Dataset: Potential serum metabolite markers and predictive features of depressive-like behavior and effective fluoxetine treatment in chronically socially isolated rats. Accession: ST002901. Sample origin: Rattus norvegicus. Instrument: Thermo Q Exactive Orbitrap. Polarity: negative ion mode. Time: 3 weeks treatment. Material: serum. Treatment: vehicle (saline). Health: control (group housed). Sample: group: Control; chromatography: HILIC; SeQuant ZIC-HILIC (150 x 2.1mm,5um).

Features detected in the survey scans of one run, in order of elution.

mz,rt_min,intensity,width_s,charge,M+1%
181.0185,3.82,9.6e4,20,-,-
197.8086,3.82,8.9e4,16,-,-
195.8115,3.82,6.4e4,20,-,-
98.0258,3.82,6.0e4,16,-,-
199.8057,3.82,3.5e4,13,-,-
297.1191,3.82,3.1e4,13,-,-
190.0187,3.82,2.7e4,20,-,-
249.0075,3.82,2.2e4,16,-,-
209.0421,3.87,4.1e5,16,1,8
146.0293,3.87,3.3e5,16,-,-
89.0223,3.87,3.2e5,33,-,-
212.0418,3.87,1.8e5,23,1,7
230.0131,3.87,1.7e5,23,1,9
144.0677,3.87,7.8e4,20,-,-
61.9859,3.87,7.8e4,13,-,-
150.0362,3.87,7.2e4,10,-,-
274.0740,3.87,5.5e4,16,-,-
304.0845,3.87,4.7e4,16,-,-
231.0242,3.87,4.6e4,16,-,-
104.0365,3.87,3.4e4,13,-,-
357.0827,3.87,3.4e4,13,-,-
173.0271,3.87,3.0e4,39,-,-
170.0468,3.87,2.9e4,13,-,-
84.0460,3.87,2.9e4,13,-,-
251.0523,3.87,2.8e4,13,-,-
260.0232,3.87,2.6e4,20,-,-
196.0547,3.87,2.5e4,13,-,-
203.9977,3.92,3.8e5,23,1,8
124.9853,3.92,3.2e5,13,-,-
244.0635,3.92,3.0e5,16,1,10
277.0735,3.92,2.4e5,23,1,11
307.0841,3.92,1.4e5,20,1,16
243.0670,3.92,8.7e4,13,-,-
62.9852,3.92,7.7e4,13,-,-
202.0728,3.92,6.9e4,16,-,-
276.0772,3.92,6.0e4,20,-,-
248.9218,3.92,5.3e4,20,-,-
233.0127,3.92,5.1e4,20,-,-
306.1014,3.92,4.9e4,29,-,-
320.0734,3.92,4.2e4,13,-,-
306.0880,3.92,3.2e4,20,-,-
197.0462,3.92,3.2e4,16,-,-
167.0238,3.92,2.5e4,10,-,-
132.0314,3.92,2.5e4,26,-,-
300.0891,3.92,2.3e4,13,-,-
122.8955,3.92,2.1e4,16,-,-
370.1351,3.92,1.8e4,13,-,-
439.2253,3.92,1.8e4,23,-,-
124.0416,3.92,1.7e4,23,-,-
292.0861,3.92,1.5e4,20,-,-
159.8877,3.92,1.4e4,20,-,-
297.0616,3.92,1.3e4,36,-,-
129.9770,3.92,1.2e4,33,-,-
127.0163,3.92,1.1e4,53,-,-
858.5225,3.92,1.1e4,33,-,-
267.0472,3.92,1.1e4,20,-,-
88.0410,3.98,5.7e5,13,1,4
131.0474,3.98,5.0e5,16,1,5
186.0463,3.98,4.3e5,36,1,8
246.0668,3.98,3.2e5,26,1,10
216.0565,3.98,2.9e5,36,1,3
265.0677,3.98,2.7e5,13,1,12
284.0885,3.98,4.9e4,13,-,-
305.0684,3.98,4.5e4,26,-,-
85.0299,3.98,3.9e4,20,-,-
204.0881,3.98,3.4e4,20,-,-
61.9752,3.98,3.3e4,16,-,-
221.0783,3.98,3.2e4,13,-,-
114.0210,3.98,2.1e4,46,-,-
291.0893,3.98,1.5e4,26,-,-
62.0003,3.98,1.5e4,13,-,-
223.0092,3.98,1.4e4,26,-,-
194.0427,4.03,4.5e5,16,-,-
239.9975,4.03,4.0e5,20,1,7
86.0002,4.03,2.6e5,23,-,-
233.0841,4.03,2.2e5,13,-,-
241.8993,4.03,1.8e5,13,-,-
347.0846,4.03,1.3e5,13,-,-
137.0368,4.03,9.2e4,16,-,-
160.0414,4.03,8.1e4,20,-,-
408.1510,4.03,6.7e4,23,1,25
286.1408,4.03,5.9e4,20,1,22
372.1776,4.03,5.5e4,16,-,-
232.0877,4.03,5.2e4,13,-,-
261.0785,4.03,4.4e4,33,-,-
361.0631,4.03,4.2e4,16,-,-
161.9147,4.03,4.1e4,20,-,-
279.0267,4.03,4.0e4,20,-,-
243.8992,4.03,4.0e4,16,-,-
196.0457,4.03,3.9e4,26,-,-
275.0574,4.03,3.9e4,26,-,-
162.9410,4.03,3.6e4,20,-,-
637.3963,4.03,3.5e4,23,-,-
358.0779,4.03,3.3e4,16,-,-
295.0821,4.03,3.0e4,20,-,-
231.0684,4.03,2.3e4,33,-,-
642.3865,4.03,2.0e4,26,-,-
253.0196,4.03,1.9e4,29,-,-
116.9222,4.03,1.7e4,29,-,-
251.0037,4.03,1.4e4,26,-,-
231.0320,4.03,1.4e4,23,-,-
304.0735,4.03,1.1e4,29,-,-
259.0629,4.03,9.7e3,46,-,-
321.1005,4.03,8.7e3,13,-,-
255.0182,4.09,8.1e4,16,-,-
181.9961,4.09,6.2e4,16,-,-
275.0164,4.09,5.7e4,16,-,-
214.8806,4.09,5.0e4,16,-,-
277.0559,4.09,4.1e4,16,-,-
378.0323,4.09,3.9e4,20,-,-
244.0512,4.09,2.8e4,36,-,-
149.0352,4.09,2.2e4,49,-,-
363.0599,4.09,1.9e4,16,-,-
260.0023,4.09,1.9e4,16,-,-
154.0157,4.09,1.6e4,46,-,-
231.9437,4.09,1.3e4,16,-,-
241.9769,4.14,2.0e5,16,1,10
245.0475,4.14,1.2e5,33,-,-
583.2672,4.14,6.6e4,16,1,24
346.0779,4.14,6.3e4,16,-,-
225.0445,4.14,5.5e4,13,-,-
296.9799,4.14,4.5e4,10,-,-
250.0757,4.14,4.4e4,16,-,-
93.0101,4.14,3.0e4,20,-,-
341.0812,4.14,2.7e4,29,-,-
375.0871,4.14,2.6e4,20,-,-
886.5541,4.14,2.0e4,43,-,-
226.0221,4.14,2.0e4,13,-,-
303.0532,4.14,1.5e4,23,-,-
276.0599,4.14,1.5e4,13,-,-
596.3069,4.14,1.3e4,16,-,-
190.0527,4.14,1.2e4,36,-,-
160.9365,4.14,1.1e4,26,-,-
176.0032,4.14,9.3e3,13,-,-
283.0823,4.20,2.5e5,16,-,-
220.0467,4.20,2.0e5,30,-,-
239.0776,4.20,6.8e4,23,-,-
347.0375,4.20,3.7e4,16,-,-
758.2899,4.20,2.3e4,13,1,42
318.0635,4.20,2.3e4,26,-,-
187.8617,4.20,2.1e4,46,-,-
162.0207,4.20,1.8e4,13,-,-
419.2569,4.20,1.7e4,23,-,-
417.2415,4.20,1.1e4,13,-,-
333.0639,4.20,1.0e4,23,-,-
235.0825,4.20,9.7e3,16,-,-
185.0230,4.25,2.5e5,16,-,-
179.0358,4.25,1.3e5,26,-,-
135.0465,4.25,1.1e5,23,-,-
187.0200,4.25,8.1e4,16,-,-
135.0284,4.25,3.1e4,26,-,-
501.2870,4.25,3.1e4,23,-,-
161.0273,4.25,1.8e4,46,-,-
415.2256,4.25,1.8e4,20,-,-
380.1748,4.25,1.8e4,103,-,-
258.0081,4.25,1.7e4,13,-,-
232.0081,4.25,1.7e4,36,-,-
215.0680,4.25,1.5e4,16,-,-
158.0469,4.25,1.2e4,33,-,-
103.0412,4.31,3.5e5,50,-,-
512.2684,4.31,2.2e5,16,1,31
195.8115,4.31,8.0e4,37,-,-
609.3650,4.31,6.6e4,16,-,-
303.0719,4.31,5.6e4,23,-,-
151.0081,4.31,5.0e4,26,-,-
199.8057,4.31,4.7e4,47,-,-
166.0519,4.31,3.7e4,50,-,-
180.0167,4.31,3.5e4,16,-,-
125.9301,4.31,3.3e4,162,-,-
391.2256,4.31,3.2e4,20,-,-
172.0625,4.31,3.0e4,23,-,-
346.1590,4.31,2.6e4,20,-,-
173.9874,4.31,2.4e4,13,-,-
119.9483,4.31,2.2e4,43,-,-
498.3274,4.31,2.0e4,13,-,-
322.1329,4.31,2.0e4,13,-,-
126.0209,4.31,1.7e4,43,-,-
130.0239,4.31,1.5e4,37,-,-
378.1592,4.31,1.5e4,30,-,-
189.9506,4.31,1.0e4,26,-,-
566.2771,4.31,1.0e4,13,-,-
167.0360,4.31,1.0e4,16,-,-
124.5755,4.31,9.7e3,13,-,-
144.9609,4.31,9.3e3,27,-,-
145.0783,4.36,2.1e5,20,1,11
197.8087,4.36,1.0e5,50,-,-
251.0862,4.36,7.7e4,17,-,-
398.1012,4.36,6.0e4,23,-,-
218.9972,4.36,3.9e4,17,-,-
317.0698,4.36,3.8e4,23,-,-
716.2783,4.36,3.4e4,13,-,-
314.0817,4.36,2.9e4,13,-,-
343.1399,4.36,2.7e4,30,-,-
142.0520,4.36,2.5e4,23,-,-
400.0980,4.36,2.2e4,20,-,-
507.2230,4.36,1.8e4,13,-,-
392.0477,4.36,1.6e4,20,-,-
198.0414,4.36,1.4e4,13,-,-
84.9912,4.36,1.4e4,43,-,-
611.3791,4.36,1.3e4,23,-,-
